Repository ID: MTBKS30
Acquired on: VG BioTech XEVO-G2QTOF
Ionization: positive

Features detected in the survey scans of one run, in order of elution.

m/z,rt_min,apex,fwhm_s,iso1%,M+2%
335.083,0.93,3.1e2,1,-,-
306.004,0.93,7.3e2,3,-,-
231.026,0.93,5.8e2,2,-,-
432.167,0.93,3.9e2,1,-,-
176.090,0.93,4.0e2,2,-,-
591.986,0.93,3.4e2,2,-,-
494.013,0.94,5.9e2,2,-,-
476.166,0.94,5.5e2,2,-,-
343.120,0.94,7.6e2,1,-,-
95.049,0.94,7.5e2,3,-,-
204.087,0.94,6.2e2,3,-,-
149.063,0.94,5.7e2,1,-,-
448.161,0.94,3.3e2,1,-,-
117.076,0.94,3.2e2,1,-,-
836.127,0.94,7.0e2,1,-,-
476.151,0.94,5.0e2,1,-,-
433.019,0.94,4.6e2,3,-,-
335.973,0.94,3.0e2,1,-,-
228.050,0.94,6.8e2,2,-,-
723.198,0.94,5.2e2,2,-,-
739.148,0.94,5.1e2,1,-,-
174.042,0.94,3.7e2,2,-,-
175.061,0.94,3.4e2,3,-,-
414.044,0.94,8.0e2,2,-,-
441.098,0.94,6.7e2,2,-,-
289.093,0.94,5.9e2,1,-,-
83.049,0.94,5.3e2,1,-,-
410.014,0.94,5.1e2,1,-,-
788.151,0.94,4.5e2,1,23,-
277.002,0.94,3.0e2,2,-,-
121.027,0.94,2.9e2,3,-,-
187.108,0.95,7.0e2,2,-,-
190.107,0.95,6.5e2,3,-,-
783.220,0.95,5.6e2,2,-,-
143.033,0.95,4.2e2,3,-,-
229.152,0.95,3.8e2,1,-,-
121.029,0.95,3.6e2,2,-,-
205.115,0.95,3.2e2,1,-,-
775.128,0.95,3.2e2,1,-,-
426.039,0.95,3.1e2,1,-,-
